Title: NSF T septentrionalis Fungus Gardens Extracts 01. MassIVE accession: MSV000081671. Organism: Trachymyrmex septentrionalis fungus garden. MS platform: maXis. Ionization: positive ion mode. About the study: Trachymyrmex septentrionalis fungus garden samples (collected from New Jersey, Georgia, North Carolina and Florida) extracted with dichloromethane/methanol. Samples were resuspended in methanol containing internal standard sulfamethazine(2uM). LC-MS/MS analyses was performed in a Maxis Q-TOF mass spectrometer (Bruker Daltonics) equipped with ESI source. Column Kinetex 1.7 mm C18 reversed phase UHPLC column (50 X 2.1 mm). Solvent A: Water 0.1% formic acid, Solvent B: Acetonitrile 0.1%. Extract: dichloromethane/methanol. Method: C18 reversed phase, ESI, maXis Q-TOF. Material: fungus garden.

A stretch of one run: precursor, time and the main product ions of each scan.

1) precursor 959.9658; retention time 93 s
318.1176;22
411.8893;17
423.0880;13
433.4633;12
455.0082;15
493.0987;9
524.1856;10
558.8966;14
589.7510;12
622.4031;11
661.8212;14
676.9102;10
711.8422;22
728.3033;14
730.0242;11
737.0505;13
743.2025;12
761.8870;12
775.7619;10
783.0710;11
804.0151;14
808.9561;13
832.6710;12
885.9492;16
902.1060;12
922.0383;10
957.9834;100
958.0380;38

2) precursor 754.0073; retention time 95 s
261.9030;5
429.2089;4
439.0706;5
447.0391;3
450.8789;4
455.0026;4
458.9392;5
459.1302;7
461.1166;3
465.7310;5
469.4699;7
480.8719;4
500.8465;3
525.0357;7
535.0240;9
538.9193;7
579.9357;3
581.9081;3
635.2097;4
643.0276;4
706.9199;3
711.9577;100
712.9621;17
713.9568;16
713.9973;8
714.0724;6
714.9615;3
750.6205;4

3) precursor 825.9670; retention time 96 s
302.0534;3
433.0123;3
438.8237;3
447.9084;2
448.9504;3
461.9023;2
476.9149;2
479.0813;2
489.9430;2
491.8951;3
538.9547;2
549.8596;3
563.9707;4
569.0255;5
581.9255;4
588.1010;2
596.1527;2
599.0759;3
601.9608;5
659.9633;2
677.9734;3
689.9886;2
693.9301;2
694.3460;2
766.0784;2
822.0165;4
823.0196;4
825.9693;100

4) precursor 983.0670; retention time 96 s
197.1390;14
223.1011;18
227.1462;13
305.1315;12
321.1416;15
480.4812;22
569.0324;17
571.6868;9
595.0322;12
601.1266;7
630.8194;11
667.0740;10
686.8601;10
714.8217;11
738.9781;10
740.9065;14
740.9506;11
767.9039;11
773.8490;14
789.8497;8
790.9739;8
820.6897;12
859.7522;13
910.1458;8
922.0059;100
923.0065;69
924.0082;10
943.9822;34

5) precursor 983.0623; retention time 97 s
330.9619;7
334.4091;11
459.1213;7
481.0449;4
498.4940;7
571.2655;5
571.8519;4
578.8570;6
600.9577;4
628.8637;5
635.9368;9
638.7867;5
640.8992;7
644.9891;4
647.9591;6
685.9709;10
711.9490;5
730.6652;4
740.7310;5
751.0154;7
758.6749;7
785.1357;4
823.9252;4
829.9977;4
922.0112;100
923.0106;22
924.0343;10
943.9968;7

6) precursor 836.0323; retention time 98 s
236.0980;15
243.0251;21
384.9974;16
418.9911;8
505.0256;5
523.8495;9
536.3941;6
565.9115;14
569.0775;14
619.7504;8
620.7845;11
625.1077;8
633.9282;9
637.8998;11
647.1848;11
656.9097;10
659.9457;9
663.9015;7
684.1182;7
696.8751;6
699.9836;7
735.1655;10
755.0061;7
803.7252;14
808.0120;100
809.0061;20
809.9872;8
836.0304;55

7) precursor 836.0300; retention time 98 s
186.0947;15
209.1147;11
266.9951;11
309.1864;8
323.0210;11
389.9380;10
441.8472;8
443.8959;10
452.9567;14
492.7040;9
512.8335;8
513.0107;7
538.9181;9
597.7566;8
617.3499;10
638.8137;9
652.5300;8
663.1512;9
690.3935;8
693.1156;8
693.9826;8
714.8442;7
739.8920;13
742.2627;7
807.9985;94
809.0023;15
810.0225;8
836.0308;100

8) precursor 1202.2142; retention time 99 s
207.0094;10
235.1068;18
281.2114;18
282.2061;9
283.1494;15
286.0610;10
303.0858;12
313.1028;11
352.1585;9
428.9905;6
430.8620;7
505.2071;6
532.4423;6
584.8684;10
646.8823;9
808.7435;7
917.4498;8
922.0037;8
937.2966;10
943.9918;100
944.7369;9
944.9999;28
961.6198;9
970.6146;12
981.8453;10
998.1273;8
1013.9984;6
1050.0176;6

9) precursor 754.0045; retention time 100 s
351.7663;8
384.9724;7
427.9019;7
465.5433;6
522.7675;5
525.8621;8
539.8726;6
550.0777;6
559.4414;9
563.3577;7
575.1937;6
584.0175;7
599.0797;9
599.9998;6
600.9500;6
620.7650;5
656.9699;5
677.0164;5
708.0508;6
711.0076;7
711.9518;100
712.9552;7
712.9935;7
713.9609;25
714.9459;6
715.0776;11
722.7139;8
735.0776;7

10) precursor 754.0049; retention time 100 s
372.1298;10
390.9600;9
455.1282;10
459.9868;7
470.7924;8
486.7953;8
500.9055;10
505.0387;14
519.9921;9
526.1138;11
544.4573;12
549.1352;11
559.0734;7
560.9399;9
580.0300;15
583.1205;8
598.8691;10
608.0516;8
623.9910;7
709.0137;8
711.9517;100
712.9381;8
712.9830;9
713.9293;10
713.9584;13
714.9549;7
736.9569;8
750.1818;12

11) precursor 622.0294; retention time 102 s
207.0756;6
220.0574;9
233.0290;10
239.0237;12
242.7861;7
262.8448;9
268.0076;14
277.1010;7
287.9491;9
342.8775;7
381.0940;10
405.0668;5
407.0207;6
411.9723;7
414.9642;6
450.9669;9
457.9814;6
464.0193;8
468.9831;8
477.9807;7
498.9836;7
527.1938;9
540.0060;21
541.0192;6
542.0189;6
563.1181;10
581.0981;6
622.0261;100

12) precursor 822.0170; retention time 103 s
288.0272;23
312.7516;23
368.0970;16
416.8376;15
451.0486;13
485.3286;29
505.2326;27
519.0287;17
524.8989;13
540.0395;32
541.9134;22
546.7663;18
561.8316;29
574.7592;26
671.0663;36
680.6188;14
693.9742;20
698.8666;22
761.0276;14
808.0040;21
822.0218;100

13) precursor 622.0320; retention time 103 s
195.0995;9
208.9638;14
232.0731;11
267.0252;7
292.9854;9
372.4278;9
383.0643;11
391.9666;6
423.9458;7
434.9029;13
454.8872;7
457.9908;18
459.9763;14
472.9512;10
492.4461;11
496.5042;9
497.9919;11
498.1667;13
503.0193;12
505.1397;10
537.9183;9
540.0001;9
551.9986;6
559.0163;21
561.0244;8
572.5631;10
606.1880;9
622.0305;100

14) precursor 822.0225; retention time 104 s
213.0506;20
327.3968;8
353.9477;21
385.0674;19
490.8332;13
523.1055;10
523.9848;15
559.9203;19
586.0389;9
597.9207;7
601.1221;19
603.9119;12
614.4868;13
617.9313;13
618.9901;26
627.8141;11
631.9381;18
634.3430;15
648.6119;13
661.8950;12
682.9003;8
690.0137;8
727.9841;11
739.9664;16
818.8436;10
822.0179;100

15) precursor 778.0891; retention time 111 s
223.0143;18
297.1786;7
311.2479;16
351.0038;15
355.0663;14
357.0540;6
392.8211;10
408.8156;5
410.0502;14
451.0974;8
479.7977;17
487.1222;10
488.0678;11
490.9127;6
524.9389;12
526.2535;16
533.1296;8
539.9694;11
541.0009;6
562.1982;14
586.9311;11
614.9644;7
629.7491;8
657.3067;14
668.1503;11
693.9973;100
694.9688;9
741.9119;8

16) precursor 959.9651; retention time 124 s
236.1095;14
299.0180;13
389.1852;10
427.8630;8
451.4823;16
460.9432;16
490.9914;11
519.7640;10
524.6363;13
569.9803;8
580.4454;12
608.7902;11
622.0783;9
668.9775;11
670.9147;7
698.0889;8
702.7996;12
702.9716;9
703.8471;11
833.2964;9
840.8378;12
842.9788;8
845.1248;11
891.1076;8
897.7315;12
910.2269;14
936.8668;8
958.0006;100

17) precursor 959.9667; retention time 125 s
211.1304;10
212.1229;6
255.0852;13
323.1596;8
374.9822;9
526.9956;5
566.3397;9
574.0962;10
602.0917;11
664.9890;8
677.9847;11
711.8198;9
727.4618;4
735.2855;7
820.9795;8
824.1570;10
848.9778;8
897.8769;6
899.0720;5
957.9799;100
958.0989;7

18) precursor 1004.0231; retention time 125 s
416.4662;8
433.4719;10
546.9234;10
548.0291;6
582.0552;6
608.9795;9
663.8953;6
667.0550;8
671.1189;5
678.8489;8
713.0967;7
725.0427;6
754.7785;13
766.0760;8
769.0486;8
770.5216;12
780.5862;7
808.8320;15
818.1067;9
832.9390;6
841.3301;8
845.9548;8
881.9575;8
921.8973;8
921.9987;18
937.9691;12
943.9972;100
944.9935;25

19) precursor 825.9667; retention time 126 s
223.0782;2
387.0420;3
451.0808;2
469.9368;2
485.9406;3
505.0317;2
510.9570;2
537.8832;2
540.5163;2
555.0407;2
563.4991;2
569.6976;1
592.7773;2
600.0587;2
609.5851;3
612.8036;1
612.8685;3
631.8718;2
659.3361;2
692.7243;2
693.9578;6
695.0137;2
708.9167;2
721.4164;3
775.1373;2
822.0161;5
824.0471;3
825.9723;100

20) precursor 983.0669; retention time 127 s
211.1243;14
385.1092;11
485.1360;7
494.3495;13
514.2624;4
554.7197;10
564.0820;6
607.8788;5
639.9631;8
646.8271;8
682.7762;6
702.7956;9
760.8289;6
764.2523;8
777.4179;13
792.5476;7
866.0358;7
872.9592;7
900.5442;7
922.0135;100
923.0209;31
923.5638;4
924.0051;5
944.0335;8
944.9999;12

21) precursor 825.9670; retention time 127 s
211.1293;3
252.1300;4
338.9339;4
410.9725;5
437.9138;6
459.2364;4
459.9225;4
460.5153;6
469.9026;6
517.5324;6
521.9214;3
525.9028;3
543.0265;4
543.8535;4
544.0931;3
580.0543;5
581.9390;4
604.1205;4
622.9235;4
623.7636;3
652.0930;2
693.9330;3
693.9886;5
707.2332;4
710.7740;4
822.0172;18
823.0269;4
825.9690;100

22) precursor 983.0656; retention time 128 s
237.0780;7
267.1023;8
275.1598;6
401.0555;8
439.0636;5
479.4819;9
516.0057;7
578.6365;5
615.9791;7
622.4749;5
658.7554;6
687.0567;5
694.9476;9
696.8646;7
705.0096;6
707.0383;5
715.9438;6
790.9765;6
808.7927;7
813.8399;7
829.6854;10
863.9409;6
922.0161;100
922.0952;8
923.0128;29
924.0006;6
944.0240;10
971.2351;5

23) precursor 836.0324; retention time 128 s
311.1434;8
319.9035;22
379.0294;14
392.8762;21
488.9640;14
489.0302;14
518.1058;21
526.9118;19
548.9323;12
550.0315;8
553.4730;29
560.7841;15
564.9316;14
576.3760;14
578.7833;17
614.8874;13
621.1373;12
669.2222;10
677.0901;14
695.0920;13
704.1094;14
727.0351;10
777.1740;24
801.9159;14
807.7626;9
807.9961;89
808.9901;13
836.0239;100

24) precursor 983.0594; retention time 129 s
421.9507;5
526.9290;10
528.8339;7
534.1992;9
572.1616;7
640.8979;9
658.9432;12
669.4531;12
674.0209;11
699.9712;7
710.5537;11
718.1288;9
722.0659;7
726.0845;12
734.8798;13
769.0050;14
797.3994;7
821.1185;10
823.8168;13
855.1330;12
886.0079;8
888.0577;7
901.9886;9
922.0043;100
923.0165;49
944.0089;14
957.1627;7
979.9595;6

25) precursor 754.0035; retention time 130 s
222.8853;8
331.1231;11
359.0313;9
378.8482;5
428.9948;7
465.9282;7
467.1196;9
469.1666;7
475.9842;8
486.8472;9
530.3082;8
549.0654;8
550.8397;7
551.0305;10
551.1589;13
559.9518;9
559.9956;7
562.0187;10
573.0750;7
580.9408;7
581.0065;5
622.7529;5
703.7197;7
707.9995;5
711.8530;7
711.9557;100
713.9396;22
713.9738;18

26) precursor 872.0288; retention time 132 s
209.1163;16
222.0432;21
384.1182;19
408.8787;11
412.7119;14
417.0179;17
449.8935;10
462.8329;16
497.9022;12
514.9926;10
519.4108;10
567.9907;11
595.0546;10
595.8073;15
595.8536;13
612.0428;12
647.4791;17
665.0417;10
667.9720;12
687.7454;9
706.7187;13
715.1228;10
767.9631;14
818.9868;11
829.9774;100
830.9990;12
832.0049;21
872.0289;18

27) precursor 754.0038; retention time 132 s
252.0752;6
385.0353;7
419.9061;9
426.0038;10
444.0211;9
471.0367;11
481.9396;7
492.4590;8
517.0733;12
534.1152;7
545.8893;10
555.0108;6
563.9658;6
573.0385;6
579.0294;5
585.0145;5
588.8790;7
595.9506;6
602.9180;7
625.6786;7
655.8973;8
656.1464;6
711.9536;100
712.9578;12
713.9505;29
714.9493;5
730.5367;6
750.8372;5

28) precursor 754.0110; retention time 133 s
255.1264;12
259.0479;9
284.9683;10
323.0537;9
373.0842;7
393.3074;11
396.0361;11
431.9432;9
443.0405;7
479.2920;8
514.9922;12
522.0704;8
530.9421;7
547.8139;11
559.9195;8
597.9351;10
618.9426;9
648.5876;10
662.8375;9
682.1285;7
711.9602;100
712.9692;16
713.0190;9
713.1364;9
713.9042;12
713.9505;15
723.0440;7
751.9476;8

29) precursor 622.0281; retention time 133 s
266.1498;11
324.9675;12
330.8616;8
334.9778;10
350.9951;12
354.9866;18
358.0277;5
371.0652;7
372.9504;10
401.0719;9
415.9638;15
433.0478;12
446.0161;10
459.0110;11
470.9248;6
493.1409;15
540.0333;15
557.3217;11
616.9343;12
622.0330;100

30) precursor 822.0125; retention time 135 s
211.1312;15
265.1586;23
331.1303;19
450.0739;14
470.9490;15
472.1112;11
504.5032;13
539.0096;12
547.4839;13
570.9503;7
584.8430;9
593.5914;22
610.4792;15
619.1446;6
637.1787;12
657.1677;12
670.0481;17
700.0331;11
719.1126;9
724.2350;12
788.5519;7
802.3862;6
814.9273;11
822.0235;100

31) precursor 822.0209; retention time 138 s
204.0836;12
211.1315;23
301.0807;16
376.1205;17
457.9734;26
495.8926;14
504.9608;20
520.6971;15
535.0173;20
545.3684;19
549.1777;18
580.9714;14
581.9328;23
584.8708;14
590.7580;13
610.9538;21
614.1105;11
639.0067;20
677.8971;15
680.7446;19
691.0017;31
691.9901;13
693.9459;34
724.0634;16
731.6115;15
747.8984;14
753.0421;27
822.0160;100

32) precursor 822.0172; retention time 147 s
173.0771;19
219.0192;13
266.8701;18
426.0423;10
434.9503;9
445.0718;14
469.1254;14
483.8250;8
487.9028;15
498.8323;19
502.9462;8
507.8531;8
526.0234;24
532.2266;13
542.9296;17
557.4744;16
568.1500;9
618.8994;13
649.6877;6
676.8726;6
679.0400;15
682.9960;11
724.1863;10
781.2513;17
782.9854;6
822.0125;100

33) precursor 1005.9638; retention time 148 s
223.1036;12
313.1646;13
366.4475;18
389.1902;13
413.9620;13
469.0137;22
489.4918;16
494.9824;17
561.2498;16
561.4824;18
591.0400;13
612.5065;16
613.4681;14
620.0084;15
662.0460;25
705.8314;14
716.7413;23
744.4930;13
760.1006;14
825.4368;15
829.9731;17
847.9393;14
867.9725;13
881.9584;12
922.0072;26
922.0483;26
944.0063;100
1005.9627;93

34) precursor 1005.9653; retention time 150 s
384.0715;11
389.1773;14
428.9957;12
540.7210;18
546.0001;18
573.8953;11
598.1566;11
600.9586;11
603.1365;16
617.0989;11
648.9512;11
668.9769;11
673.0792;11
699.8779;11
713.7332;12
735.7415;14
749.8593;10
772.1643;10
834.9733;12
881.9570;10
922.0064;29
941.5086;13
941.9133;11
943.9947;78
989.9796;12
997.9064;11
1003.3387;11
1005.9633;100

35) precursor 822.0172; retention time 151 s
209.1123;33
321.9337;39
354.9142;37
376.1440;29
431.9106;20
447.1776;33
449.1261;35
453.1280;44
455.2267;36
468.4840;32
474.0065;30
486.6523;51
503.9616;30
514.1324;25
534.8650;26
540.8441;37
561.0732;19
615.1252;21
618.0804;24
675.6147;26
677.0630;24
692.9212;24
749.0872;21
749.9843;22
758.8516;28
794.2723;26
820.1954;29
822.0154;100

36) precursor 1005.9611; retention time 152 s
244.0824;15
293.1415;15
319.0819;15
427.0705;16
431.2180;16
461.4891;17
506.0738;13
510.9228;12
511.9545;16
523.4941;17
547.5195;14
597.4954;15
600.9854;14
625.0021;12
637.0471;14
686.1287;13
728.3992;14
762.3561;12
770.9811;13
779.6158;16
816.8849;14
829.3382;12
845.9618;16
880.6002;15
922.0121;28
944.0134;54
944.9661;19
1005.9552;100

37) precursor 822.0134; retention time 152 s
271.0873;13
285.1693;16
307.0355;13
319.1736;13
334.0489;12
341.1278;15
351.0594;11
371.1673;12
444.9948;13
458.0492;17
497.1216;11
509.0518;10
561.0832;14
568.6456;14
569.0800;12
576.0088;10
599.0221;15
630.9863;10
640.0536;11
651.0648;12
671.5247;12
689.9944;19
694.9897;10
696.0543;9
710.9391;15
714.1647;11
718.8762;13
822.0170;100

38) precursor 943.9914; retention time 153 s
215.0291;5
380.9935;7
386.4686;5
397.4187;5
432.6596;5
432.9542;10
433.4916;13
442.4818;6
447.2057;6
489.9730;7
529.0564;5
532.0331;10
588.5322;8
610.0226;6
616.3773;5
646.9849;6
648.1374;6
648.3373;7
657.9510;5
659.1177;5
667.0915;6
679.1258;6
683.9771;5
705.9478;5
788.8361;5
901.9996;13
902.0380;8
943.9915;100

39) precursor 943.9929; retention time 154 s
277.0224;12
311.0592;8
386.4739;10
392.9709;7
422.9966;7
424.9785;9
433.4975;13
478.2818;8
480.4664;13
516.0731;10
574.0423;10
576.6768;12
624.5953;8
631.0027;7
653.1299;8
684.9343;8
703.0470;7
706.9025;9
708.0330;8
709.0099;10
733.0029;16
733.9324;9
769.9726;8
901.9918;24
921.9885;7
923.8040;7
940.9833;8
943.9911;100

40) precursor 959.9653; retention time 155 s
303.0681;9
306.0629;8
312.1794;9
322.0099;9
387.1686;8
396.0331;8
397.4552;12
403.0230;9
423.9230;10
435.0140;10
476.9879;9
505.9324;8
534.8260;10
538.9335;10
542.0128;9
545.0891;8
556.9257;8
620.4904;8
627.0563;12
636.0391;13
692.8240;8
732.0411;10
734.9761;8
746.9724;10
749.2043;8
779.0950;9
794.3322;8
957.9850;100

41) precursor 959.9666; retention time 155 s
173.2159;7
348.9947;10
383.0258;11
393.1458;10
415.1885;6
457.0482;7
492.0403;9
515.1927;6
572.0843;13
591.9412;8
600.8345;7
613.9650;9
631.0163;8
633.1657;8
666.0313;11
668.5369;9
690.1155;9
709.0091;7
750.2008;8
770.9878;10
815.9926;7
825.9816;10
838.7938;6
868.1854;7
898.1778;9
922.0012;7
933.7881;6
957.9932;100

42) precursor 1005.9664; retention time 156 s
189.0461;10
283.1024;13
297.1436;9
301.0782;9
357.0384;8
473.1134;7
559.1653;8
627.0666;7
656.9923;14
660.9780;10
691.0450;8
712.9906;9
723.9268;8
729.0405;10
769.2071;7
813.9581;10
822.4626;7
824.8365;9
841.3554;10
858.2574;8
863.2062;10
901.6636;9
919.8149;12
922.0541;7
943.9854;22
945.0052;14
993.0221;8
1005.9633;100

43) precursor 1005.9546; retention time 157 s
294.1564;12
324.0665;11
344.0926;11
357.0624;11
393.0872;11
480.0439;10
485.0168;11
520.9529;10
544.1691;14
565.0880;12
592.9792;11
596.0499;12
634.1631;10
653.0846;14
665.1835;14
751.2653;14
755.0641;16
764.1827;12
799.2265;11
823.0801;10
851.0563;10
866.8734;10
922.0094;11
944.0051;14
945.0392;16
971.0056;10
990.0035;10
1005.9601;100

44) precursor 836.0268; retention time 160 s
274.0133;14
279.0940;32
281.0843;12
324.0640;12
351.9868;15
424.4782;16
465.5665;15
469.0592;17
472.8886;12
502.5555;13
516.0559;16
556.0796;10
574.4687;17
596.0512;22
607.3625;18
642.0375;11
648.0414;12
653.0097;16
675.9592;15
677.5855;16
703.1961;11
710.0563;17
728.2444;12
799.0339;20
807.9959;66
808.9936;31
816.0097;17
836.0295;100

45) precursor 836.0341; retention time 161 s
205.9887;19
253.0269;13
266.1530;12
267.1093;12
299.0686;12
393.1103;12
405.8891;18
459.4098;14
466.8120;13
503.9660;13
510.0471;12
532.9250;11
540.7885;16
545.0513;15
552.9092;13
562.9248;13
570.0975;12
578.4633;11
598.1086;12
598.8740;13
643.9185;12
647.1676;12
661.1208;14
675.9894;15
703.0267;11
749.7109;18
807.9977;100
808.9963;22

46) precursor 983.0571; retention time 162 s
241.0876;10
259.0869;13
285.1555;14
294.1055;11
325.0485;10
330.1902;11
351.2087;11
360.1096;9
390.0254;13
442.4648;12
455.1314;11
465.9727;10
493.0609;9
527.0135;18
544.0128;15
576.9604;9
620.4595;9
626.9413;8
643.1273;8
672.0451;9
775.0424;11
794.0190;14
827.5139;14
887.1888;14
915.2203;9
922.0090;100
923.0315;21
936.1007;11

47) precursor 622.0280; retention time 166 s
181.0099;11
221.9999;8
235.0664;16
242.1341;7
265.1069;6
293.0325;8
321.0750;12
323.0938;10
324.0409;8
335.0139;7
340.0679;6
345.1683;8
347.1150;8
351.1196;9
360.1146;9
398.1227;7
409.3792;16
412.1138;9
417.0167;14
429.2812;8
438.0320;13
446.0355;7
475.9892;10
477.9824;9
581.0989;8
587.1887;12
602.0450;8
622.0300;100

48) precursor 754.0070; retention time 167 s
263.0462;15
311.1750;17
313.0105;13
345.0745;19
349.0833;17
376.0427;19
412.0129;13
427.4051;15
452.0459;12
470.5190;15
472.0864;14
474.0885;11
475.0694;10
512.0244;15
551.5141;13
554.4454;11
560.9795;15
561.2189;16
562.6542;18
566.9489;12
572.4695;13
592.1610;17
629.0045;12
643.9992;15
711.9695;100
713.9432;41
730.9387;11
751.3887;14

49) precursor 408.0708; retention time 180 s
170.0075;21
193.1196;16
198.0552;10
200.0384;10
209.1552;10
218.9588;10
221.0175;12
224.0719;12
226.0493;10
246.0568;18
254.0450;10
281.1193;11
284.9388;10
291.0795;13
298.0456;16
302.0457;16
314.1660;11
316.0591;20
321.0509;13
322.0674;11
328.0749;10
344.0672;30
348.0464;14
349.0519;13
359.0305;14
372.0533;100
376.0537;23
377.0608;14

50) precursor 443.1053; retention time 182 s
172.0765;11
203.0228;10
246.0422;12
253.0504;13
255.0951;16
265.1801;11
271.0393;21
271.0600;13
274.9674;10
316.0792;11
320.0536;15
328.1895;14
331.1100;13
335.0765;11
338.9652;11
344.0560;16
346.0591;15
371.1219;10
372.0502;100
376.0472;12
382.1441;10
385.1742;10
390.0588;87
391.0665;19
407.9801;11
408.0706;51
409.0640;27
410.2705;11

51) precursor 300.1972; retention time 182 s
174.0769;5
188.1185;17
193.0894;11
193.9725;12
196.9699;7
202.1065;100
202.1932;12
203.1118;15
211.0792;11
214.9559;9
216.1252;21
217.1171;17
218.1216;9
219.1969;14
219.2792;6
225.0847;10
236.0544;10
241.1173;10
242.1405;9
256.0930;9
267.1128;6
268.1252;10
271.0957;10
280.1571;9
281.0954;8
282.2393;8
283.1485;8
284.1536;10
